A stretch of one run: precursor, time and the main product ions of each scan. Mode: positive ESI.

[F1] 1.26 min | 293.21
67.0553 (3), 81.0708 (5), 95.0500 (2), 95.0863 (6), 99.0813 (2), 109.1019 (4), 123.1174 (3), 125.0967 (4), 151.1123 (7), 163.1121 (2), 177.1281 (3), 223.1337 (4), 275.2016 (12), 293.2122 (100)

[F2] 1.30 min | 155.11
55.0553 (5), 59.0502 (3), 67.0553 (56), 68.0588 (2), 69.0710 (2), 71.0502 (100), 81.0708 (25), 83.0865 (4), 85.0657 (2), 91.0551 (2), 95.0864 (3), 109.1019 (19), 111.0813 (3), 155.1072 (2)

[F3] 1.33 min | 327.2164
95.0864 (52), 111.0812 (65), 125.0966 (40), 137.0966 (100), 139.1122 (30), 155.1072 (40), 165.0917 (40), 193.1231 (47), 221.1180 (88), 239.1286 (56), 275.2014 (32), 291.1965 (95), 293.2119 (45), 309.2067 (48)

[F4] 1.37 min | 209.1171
67.0553 (50), 71.0138 (53), 81.0709 (45), 95.0864 (55), 113.0241 (60), 119.0862 (42), 135.1174 (47), 137.0966 (42), 145.1017 (59), 163.1124 (92), 165.0917 (48), 173.0968 (42), 191.1074 (81), 209.1182 (100)

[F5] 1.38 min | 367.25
121.0269 (1), 177.0890 (2), 195.0999 (18), 196.1030 (1), 207.0993 (1), 221.1158 (1), 223.0947 (8), 249.1107 (7), 250.1173 (2), 277.2174 (1), 307.1537 (1), 313.1942 (1), 349.2003 (1), 367.2479 (100)

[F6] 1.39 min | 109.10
53.0033 (1), 53.0397 (1), 55.0554 (5), 65.0396 (2), 67.0553 (100), 68.0586 (3), 69.0709 (2), 79.0552 (7), 81.0709 (28), 82.0741 (1), 107.0862 (3), 109.1019 (77)

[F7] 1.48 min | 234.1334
70.0660 (1), 84.0454 (3), 89.0607 (2), 100.0765 (4), 102.0558 (1), 128.0712 (11), 146.0819 (2), 172.0970 (2), 190.1075 (2), 206.1393 (6), 216.1237 (45), 217.1073 (2), 217.1272 (3), 234.1343 (100)

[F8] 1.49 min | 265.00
67.0548 (1), 81.0708 (2), 95.0865 (2), 109.1020 (2), 114.0556 (4), 123.1176 (2), 179.1069 (1), 196.9662 (2), 197.1178 (1), 214.1446 (1), 223.9775 (46), 237.9937 (2), 241.9882 (100), 256.0039 (34)

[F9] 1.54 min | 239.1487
87.0451 (1), 89.0606 (100), 90.0639 (4), 107.0710 (2), 133.0865 (64), 134.0899 (4), 151.0970 (5), 177.1129 (7), 195.1234 (4), 221.1389 (9), 222.1418 (2), 239.1495 (18)

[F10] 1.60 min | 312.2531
67.0552 (21), 81.0708 (28), 91.0551 (71), 125.0968 (21), 139.1122 (36), 149.0239 (34), 195.1386 (24), 212.1652 (22), 277.2170 (100), 293.2118 (46), 294.2142 (26), 294.2437 (91), 295.2259 (57), 312.2547 (26)

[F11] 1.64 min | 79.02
61.0117 (20), 62.0196 (5), 62.9911 (2), 63.9988 (62), 79.0222 (100)

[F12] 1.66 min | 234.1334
54.0350 (5), 73.0294 (5), 84.0453 (78), 87.0450 (10), 89.0606 (22), 100.0765 (8), 128.0712 (30), 133.0865 (7), 148.0974 (6), 188.1285 (4), 216.1238 (25), 217.1081 (7), 217.1313 (35), 234.1343 (100)

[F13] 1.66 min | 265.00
81.0708 (1), 95.0864 (1), 109.1019 (1), 196.9667 (3), 197.1184 (1), 214.1444 (2), 214.9776 (1), 223.9775 (44), 237.9937 (2), 241.9882 (100), 251.9836 (1), 256.0039 (35)

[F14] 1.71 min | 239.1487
89.0606 (100), 90.0641 (3), 91.0552 (2), 105.0340 (2), 107.0711 (2), 133.0865 (72), 134.0898 (5), 151.0971 (5), 163.0756 (3), 177.1126 (6), 195.1235 (8), 221.1377 (9), 222.1419 (3), 239.1495 (19)

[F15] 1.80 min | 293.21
67.0553 (5), 81.0708 (6), 93.0706 (4), 95.0500 (4), 95.0865 (6), 121.1020 (4), 133.1017 (4), 151.1123 (10), 163.1124 (4), 177.1280 (5), 223.1331 (5), 275.2014 (28), 276.2067 (5), 293.2119 (100)

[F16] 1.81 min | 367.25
121.0263 (1), 177.0892 (4), 181.0836 (1), 195.0998 (26), 196.1031 (1), 207.1000 (1), 221.1152 (2), 223.0947 (12), 249.1104 (11), 250.1165 (2), 279.1215 (1), 313.1922 (1), 349.1983 (1), 367.2460 (100)

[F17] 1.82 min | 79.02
61.0117 (20), 62.0196 (5), 62.9910 (2), 63.9988 (64), 79.0222 (100)

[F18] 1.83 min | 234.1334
54.0350 (7), 73.0296 (5), 84.0453 (100), 87.0449 (13), 89.0606 (26), 100.0767 (8), 128.0712 (29), 133.0864 (9), 148.0970 (6), 188.1287 (5), 216.1237 (14), 217.1080 (14), 217.1314 (47), 234.1342 (97)

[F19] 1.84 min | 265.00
116.0712 (5), 196.9673 (1), 206.1396 (1), 214.9772 (1), 223.9775 (42), 237.9924 (2), 241.9883 (100), 256.0039 (32)

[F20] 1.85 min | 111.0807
55.0190 (100), 55.0554 (17), 56.0223 (3), 67.0553 (2), 69.0710 (4), 70.0661 (2), 83.0865 (2), 111.0813 (4)

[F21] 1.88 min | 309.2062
81.0709 (27), 95.0864 (24), 125.0966 (37), 139.1123 (42), 147.1173 (41), 165.1280 (33), 175.1124 (77), 193.1228 (61), 203.1075 (26), 221.1182 (34), 273.1858 (28), 277.2171 (53), 291.1965 (100), 309.2068 (50)

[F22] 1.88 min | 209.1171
67.0552 (18), 71.0138 (15), 79.0552 (19), 81.0709 (25), 93.0708 (37), 95.0864 (49), 107.0863 (28), 119.0862 (21), 121.1018 (21), 135.1174 (77), 145.1017 (50), 163.1123 (100), 191.1073 (22), 209.1179 (30)

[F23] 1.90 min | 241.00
89.0606 (5), 163.1116 (5), 191.1073 (7), 196.9671 (3), 209.0603 (6), 213.9932 (100), 223.1329 (9), 223.9776 (45), 227.1275 (12), 232.0039 (63)

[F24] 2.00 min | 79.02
61.0117 (22), 62.0195 (5), 62.9910 (3), 63.9988 (67), 79.0221 (100)

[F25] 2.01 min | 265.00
116.0711 (4), 196.9659 (2), 214.9778 (1), 223.9774 (61), 237.9930 (2), 241.9880 (100), 251.9840 (2), 256.0037 (36)

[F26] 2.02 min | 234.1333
54.0349 (8), 73.0293 (6), 84.0453 (100), 87.0449 (12), 89.0606 (26), 100.0762 (8), 128.0711 (26), 133.0864 (11), 148.0970 (6), 173.1175 (6), 216.1237 (12), 217.1076 (22), 217.1312 (47), 234.1339 (92)

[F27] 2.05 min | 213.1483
67.0553 (61), 79.0551 (20), 81.0708 (100), 83.0864 (28), 93.0707 (62), 95.0863 (26), 107.0862 (35), 121.1018 (20), 133.1017 (34), 135.1172 (37), 149.1329 (96), 159.1173 (42), 177.1280 (25), 195.1386 (37)

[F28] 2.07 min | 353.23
103.0759 (2), 321.9200 (1), 330.9210 (11), 335.2209 (1), 353.2308 (100)

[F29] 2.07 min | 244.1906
81.0708 (3), 95.0861 (2), 121.1017 (9), 139.1120 (6), 163.1121 (7), 163.1489 (7), 180.1751 (10), 181.1226 (4), 181.1590 (4), 198.1857 (4), 208.1695 (3), 226.1807 (100), 227.1284 (10), 227.1840 (9)

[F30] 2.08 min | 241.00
213.9930 (20), 223.9773 (11), 224.1648 (1), 232.0036 (15), 241.0040 (100)

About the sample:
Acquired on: Q Exactive
Preparation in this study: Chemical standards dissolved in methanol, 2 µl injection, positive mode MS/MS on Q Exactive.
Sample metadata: material: chemical standards of root exudate compounds; run type: standard; extract: methanol; method: positive mode MS/MS, Q Exactive, 2 µl injection
Project: Library of exudate compounds
MassIVE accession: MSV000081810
